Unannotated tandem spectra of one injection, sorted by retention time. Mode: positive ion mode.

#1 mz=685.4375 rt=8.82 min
STRONG:
685.437
WEAK:
519.256

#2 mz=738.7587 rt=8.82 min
STRONG:
738.759
MEDIUM:
724.248
WEAK:
380.237; 409.254; 435.278; 447.288; 467.304; 496.328; 496.826; 525.352; 551.372; 554.368; 563.377; 583.893; 612.411; 641.435; 679.463; 699.491; 699.982; 724.001; 724.498; 724.745; 724.992; 735.015; 735.251; 735.507; 735.699; 735.760

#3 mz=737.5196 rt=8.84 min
STRONG:
723.993; 724.247; 724.500; 724.747; 735.008; 735.255; 735.505
MEDIUM:
351.213; 409.258; 429.273; 438.284; 467.302; 473.970; 474.307; 496.325; 525.353; 525.848; 554.366; 554.874; 583.388; 583.892; 670.464; 725.005; 734.905; 735.107; 735.752; 735.892; 736.002

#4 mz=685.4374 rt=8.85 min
STRONG:
685.437

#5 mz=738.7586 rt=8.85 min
STRONG:
738.757
MEDIUM:
724.247
WEAK:
380.237; 389.240; 409.258; 438.280; 467.308; 496.327; 513.007; 525.346; 554.370; 554.871; 583.389; 583.889; 612.409; 641.937; 670.459; 723.993; 724.500; 724.744; 724.993; 728.503; 735.006; 735.253; 735.511; 735.756; 736.010; 736.497

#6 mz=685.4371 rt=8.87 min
STRONG:
685.437

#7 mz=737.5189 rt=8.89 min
STRONG:
724.247; 724.498; 735.254; 735.503; 735.755
MEDIUM:
409.256; 415.930; 467.304; 467.807; 473.972; 474.310; 496.323; 512.670; 525.350; 554.371; 554.867; 583.397; 583.895; 612.413; 641.435; 723.995; 724.746; 724.996; 734.903; 735.004; 735.899; 736.006; 737.509

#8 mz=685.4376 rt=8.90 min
STRONG:
685.437

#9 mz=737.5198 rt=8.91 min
STRONG:
724.003; 724.248; 724.497; 724.747; 735.001; 735.254; 735.503
MEDIUM:
380.236; 409.257; 435.275; 438.278; 467.301; 493.658; 496.328; 525.339; 532.021; 554.367; 583.392; 583.893; 612.917; 641.432; 699.982; 725.001; 735.093; 735.304; 735.697; 735.761; 736.005

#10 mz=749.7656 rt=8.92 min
STRONG:
685.436; 749.762
MEDIUM:
435.282; 438.778; 454.961; 467.812; 473.979; 525.853; 583.385; 686.441; 724.494; 738.507; 738.757
WEAK:
409.262; 415.932; 438.289; 467.304; 493.329; 493.651; 496.322; 525.348; 532.354; 554.373; 554.870; 612.411; 641.432; 670.453; 699.480

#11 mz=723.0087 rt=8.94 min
STRONG:
685.437
MEDIUM:
686.440
WEAK:
687.443

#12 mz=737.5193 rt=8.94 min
STRONG:
724.245; 724.497; 724.749; 735.255; 735.508; 735.756
MEDIUM:
186.098; 409.258; 435.279; 438.274; 454.959; 467.806; 473.973; 496.324; 525.349; 525.851; 554.363; 583.388; 612.416; 641.432; 670.453; 723.997; 724.994; 734.710; 734.914; 735.007; 735.103; 735.904

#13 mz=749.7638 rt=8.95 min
STRONG:
685.436; 749.763
MEDIUM:
409.255; 438.281; 473.973; 496.830; 583.393; 686.443; 738.505; 738.757
WEAK:
88.073; 186.099; 371.233; 380.236; 389.247; 415.933; 435.283; 474.315; 496.326; 513.004; 525.843; 583.897; 612.405; 724.754; 725.510; 737.486; 739.005; 746.262

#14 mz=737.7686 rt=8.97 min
STRONG:
467.304; 724.001; 724.250; 724.498; 724.749; 735.004; 735.254; 735.505; 735.755
MEDIUM:
380.236; 409.258; 415.932; 438.277; 496.323; 512.677; 525.347; 554.370; 583.392; 583.895; 612.408; 670.461; 699.988; 724.996; 734.908; 735.108; 735.303; 736.001; 736.097

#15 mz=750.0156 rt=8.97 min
STRONG:
685.437; 750.016
MEDIUM:
496.319; 525.345; 583.392; 686.440; 738.509; 738.757; 739.010
WEAK:
88.074; 186.969; 268.980; 371.230; 409.255; 416.268; 435.281; 438.278; 455.293; 467.309; 467.805; 493.324; 519.255; 555.367; 583.892; 612.429; 641.427; 671.463; 739.504

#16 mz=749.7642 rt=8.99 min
STRONG:
685.437; 749.762
MEDIUM:
415.929; 467.304; 496.328; 554.369; 686.441; 738.511; 738.758; 739.013
WEAK:
88.073; 157.074; 380.234; 389.242; 409.259; 435.280; 447.286; 519.260; 525.350; 547.361; 583.385; 612.417; 612.914; 670.441; 699.480; 724.750; 735.253; 737.508

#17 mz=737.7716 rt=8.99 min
STRONG:
723.993; 724.247; 724.499; 735.001; 735.252; 735.504
MEDIUM:
380.237; 409.264; 438.275; 467.310; 496.328; 512.667; 554.372; 554.876; 583.396; 612.410; 612.909; 641.940; 670.456; 724.748; 725.002; 734.902; 735.105; 735.703; 735.754; 735.895; 736.012; 736.102

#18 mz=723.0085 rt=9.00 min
STRONG:
685.438
MEDIUM:
686.440
WEAK:
687.444

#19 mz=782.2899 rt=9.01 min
STRONG:
738.760; 739.008; 782.293
MEDIUM:
724.249; 724.497; 738.507; 739.260; 739.513; 764.529; 778.786; 779.040; 779.292
WEAK:
723.995; 724.749; 735.258; 739.766; 753.016; 753.271; 753.519; 760.771; 764.029; 764.276; 764.783; 765.033; 767.531; 767.782; 768.035; 780.125

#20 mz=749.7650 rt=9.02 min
STRONG:
685.440; 749.766
MEDIUM:
612.412; 686.436; 738.765
WEAK:
88.073; 380.233; 380.740; 415.931; 435.278; 438.280; 438.778; 473.986; 493.655; 496.322; 512.996; 519.259; 525.354; 532.018; 641.435; 641.944; 699.480; 724.005; 735.501; 738.513; 739.012; 739.268; 748.099

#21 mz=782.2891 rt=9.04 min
STRONG:
738.758; 739.007; 782.289
MEDIUM:
724.250; 738.506; 739.260; 739.514; 764.526; 767.783; 778.787; 779.043
WEAK:
723.998; 724.501; 724.743; 739.760; 753.269; 760.771; 761.025; 764.024; 764.283; 764.773; 765.030; 767.525; 768.279; 778.539; 779.289; 779.531; 780.124

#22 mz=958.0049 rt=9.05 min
STRONG:
958.000
WEAK:
104.957; 157.073; 157.095; 186.098; 228.965; 438.276; 439.279; 467.303; 496.324; 525.341; 583.889; 613.412; 641.431; 670.445; 670.961; 699.480; 782.289; 787.048; 822.566; 883.881; 898.383

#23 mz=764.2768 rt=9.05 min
STRONG:
685.439; 723.998; 724.248; 724.495; 724.748; 760.772; 761.023; 764.281
MEDIUM:
102.092; 686.438; 725.001; 749.520; 749.766; 750.022; 753.015; 753.262; 753.523; 760.517; 761.272; 761.527; 761.767; 762.105; 762.313; 762.514
WEAK:
496.324; 724.174; 750.273; 750.514

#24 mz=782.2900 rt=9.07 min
STRONG:
738.759; 739.009; 782.292
MEDIUM:
738.508; 739.258; 739.512; 764.021; 764.280; 764.529; 778.787; 779.039; 779.293
WEAK:
525.354; 723.999; 724.249; 724.494; 739.763; 749.763; 753.268; 753.512; 760.781; 761.528; 764.777; 767.531; 768.029; 768.282; 778.531; 779.534

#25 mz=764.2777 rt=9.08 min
STRONG:
685.436; 724.249; 724.496; 760.770; 761.018; 761.271; 764.274
MEDIUM:
102.091; 686.438; 723.997; 724.750; 725.002; 738.757; 749.507; 750.004; 750.266; 753.273; 760.517; 761.526; 761.783
WEAK:
739.005; 739.263; 739.755; 749.761; 753.018; 762.115; 762.505; 762.726

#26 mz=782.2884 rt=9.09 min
STRONG:
738.761; 739.011; 782.291
MEDIUM:
724.246; 738.508; 739.260; 739.507; 739.759; 764.273; 764.527; 764.777; 768.029; 778.788; 779.037; 779.281; 779.534
WEAK:
116.110; 380.237; 554.366; 723.998; 724.494; 750.018; 753.262; 760.521; 760.770; 761.274; 764.021; 767.532

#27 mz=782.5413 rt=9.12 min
STRONG:
738.506; 738.758; 739.007; 782.540
MEDIUM:
724.493; 739.261; 739.511; 764.279; 764.523; 764.782; 767.778; 778.790; 779.037; 779.285
WEAK:
723.995; 724.244; 724.744; 739.759; 740.021; 749.763; 753.519; 761.016; 761.280; 764.026; 767.527; 768.033; 768.523; 779.794

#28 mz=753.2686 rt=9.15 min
STRONG:
753.271
MEDIUM:
685.438; 738.508; 738.757; 739.006; 739.261; 749.764; 750.018; 750.267; 750.517
WEAK:
409.256; 454.971; 467.305; 496.317; 519.260; 554.370; 591.494; 612.414; 641.442; 686.437; 723.993; 724.251; 724.494; 724.748; 735.249; 739.504; 749.513; 750.766

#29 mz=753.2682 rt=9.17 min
STRONG:
753.268
MEDIUM:
685.438; 738.506; 738.759; 739.010; 739.259; 749.761; 750.015; 750.267; 750.514
WEAK:
409.762; 467.303; 493.322; 496.327; 519.256; 554.380; 583.383; 686.441; 723.699; 724.244; 724.492; 735.008; 739.515; 739.766; 749.516; 749.909; 750.766; 751.272

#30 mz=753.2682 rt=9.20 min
STRONG:
750.012; 753.268
MEDIUM:
738.511; 738.755; 739.003; 739.267; 749.512; 749.764; 750.269; 750.513
WEAK:
88.073; 409.765; 435.939; 493.662; 519.255; 520.255; 583.387; 685.436; 686.439; 723.303; 724.003; 724.251; 724.498; 724.745; 734.697; 739.515; 739.760; 751.504

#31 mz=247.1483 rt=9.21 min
STRONG:
124.054
MEDIUM:
148.057; 165.086
WEAK:
107.024; 125.057; 184.864; 189.086

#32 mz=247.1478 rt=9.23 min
STRONG:
124.054
MEDIUM:
148.058; 184.865
WEAK:
107.025; 125.057; 165.085

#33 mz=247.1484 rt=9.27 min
STRONG:
124.054
MEDIUM:
80.907; 148.057
WEAK:
83.021; 107.025; 125.059; 165.088

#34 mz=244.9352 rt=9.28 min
STRONG:
124.054
MEDIUM:
80.907; 107.025; 148.058
WEAK:
82.905; 83.019; 104.956; 125.058; 165.088; 184.862

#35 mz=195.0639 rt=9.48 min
STRONG:
132.926; 138.035
MEDIUM:
72.894; 110.036; 123.009; 142.924; 150.940; 195.064
WEAK:
70.914; 83.021; 90.909; 98.024; 109.005; 111.950; 114.914; 116.938; 131.927; 139.039; 141.926; 148.942; 149.943; 168.953; 173.960

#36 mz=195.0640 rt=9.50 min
STRONG:
132.927; 138.035; 150.940
MEDIUM:
70.915; 72.895; 90.909; 110.036; 111.949; 114.913; 142.924; 155.945; 168.953; 173.958; 195.064
WEAK:
83.020; 88.931; 108.923; 109.005; 116.938; 123.010; 130.930; 131.930; 148.941; 149.944

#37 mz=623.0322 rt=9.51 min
STRONG:
540.003; 623.032
MEDIUM:
331.941; 393.962; 413.969; 415.964; 455.982; 475.988; 477.984; 558.014
WEAK:
125.959; 228.963; 289.927; 329.946; 333.938; 351.949; 353.945; 373.954; 395.957; 457.980; 541.006

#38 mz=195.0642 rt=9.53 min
STRONG:
132.927; 150.940
MEDIUM:
70.915; 72.895; 90.909; 110.037; 114.913; 138.035; 142.924; 155.946; 168.953; 195.064
WEAK:
111.950; 116.938; 123.009; 130.931; 148.943; 173.958

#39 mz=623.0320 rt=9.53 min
STRONG:
540.003; 623.031
MEDIUM:
331.942; 393.962; 413.968; 415.964; 455.982; 475.989; 477.984; 558.015
WEAK:
125.959; 269.920; 289.928; 290.914; 291.925; 351.949; 373.955; 457.980; 541.006

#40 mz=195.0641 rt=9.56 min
STRONG:
132.927; 150.940
MEDIUM:
70.915; 72.895; 90.909; 114.913; 138.035; 142.924; 155.946; 168.953
WEAK:
110.036; 111.950; 116.938; 123.010; 130.931; 148.943; 173.958; 195.064

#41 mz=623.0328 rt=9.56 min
STRONG:
477.984; 540.003; 623.031
MEDIUM:
331.941; 393.962; 413.968; 415.966; 455.981; 475.988; 558.015
WEAK:
247.915; 287.932; 289.928; 290.913; 291.925; 329.946; 351.950; 353.943; 395.957; 457.981; 541.004

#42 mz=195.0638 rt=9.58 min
STRONG:
132.927; 150.940
MEDIUM:
70.915; 72.895; 114.913; 138.035; 142.924; 155.946; 168.952
WEAK:
90.909; 110.036; 111.950; 116.938; 123.010; 129.963; 130.931; 148.943; 173.959; 195.064

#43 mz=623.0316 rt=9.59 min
STRONG:
540.003; 623.031
MEDIUM:
331.942; 351.949; 393.962; 413.969; 415.966; 455.981; 475.989; 477.985; 558.015
WEAK:
269.920; 287.933; 289.929; 291.925; 329.947; 353.944; 395.958; 457.977; 478.984; 541.008

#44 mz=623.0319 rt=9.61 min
STRONG:
477.984; 540.003; 623.030
MEDIUM:
331.941; 393.962; 413.968; 415.964; 455.982; 475.989; 558.013
WEAK:
125.958; 269.921; 287.931; 289.927; 311.934; 351.949; 353.942; 373.953; 457.979; 478.980; 541.005

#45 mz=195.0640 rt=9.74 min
STRONG:
132.927; 138.035; 150.940
MEDIUM:
70.915; 72.895; 110.036; 114.913; 123.010; 142.924; 195.063
WEAK:
83.021; 90.909; 109.005; 111.949; 130.931; 148.944; 155.946; 168.953; 173.958

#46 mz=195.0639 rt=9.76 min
STRONG:
132.927; 138.035; 150.940
MEDIUM:
70.915; 72.895; 110.036; 123.010; 142.924; 195.064
WEAK:
83.020; 90.909; 111.950; 114.913; 130.931; 139.038; 148.944; 155.946; 168.952; 173.958

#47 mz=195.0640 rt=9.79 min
STRONG:
132.926; 138.035; 150.940
MEDIUM:
70.915; 72.895; 110.036; 123.010; 142.924; 195.064
WEAK:
83.020; 90.909; 109.005; 111.950; 114.913; 130.931; 155.946; 168.952; 173.959

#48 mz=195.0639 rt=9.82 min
STRONG:
132.927; 138.035; 150.940
MEDIUM:
72.895; 110.036; 123.009; 142.924; 195.064
WEAK:
70.915; 83.020; 90.909; 109.004; 111.949; 114.913; 155.946; 168.953

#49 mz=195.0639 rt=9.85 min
STRONG:
138.036
MEDIUM:
72.895; 110.036; 123.010; 132.927; 142.924; 150.939; 195.064
WEAK:
70.915; 83.020; 90.909; 109.004; 139.039; 148.944; 155.946; 168.952

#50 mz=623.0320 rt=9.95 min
STRONG:
540.003; 623.032
MEDIUM:
331.941; 351.948; 393.961; 413.969; 415.965; 455.982; 475.989; 477.984; 558.015
WEAK:
269.920; 287.932; 289.928; 290.914; 291.924; 309.937; 311.935; 333.938; 353.945; 373.955; 395.958; 457.978; 478.979; 541.005

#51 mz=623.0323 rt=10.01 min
STRONG:
540.003; 623.032
MEDIUM:
331.941; 351.949; 393.962; 413.969; 415.965; 455.982; 475.989; 477.985; 558.015
WEAK:
125.959; 269.921; 287.933; 289.929; 290.912; 311.934; 329.945; 333.939; 349.953; 353.946; 373.954; 395.959; 457.977; 541.006

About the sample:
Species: Paenibacillus
Instrument: impact HD
Sample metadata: medium: Nutrient Broth; treatment: coffee extract; material: bacterial culture extract; time: 96 h
Project: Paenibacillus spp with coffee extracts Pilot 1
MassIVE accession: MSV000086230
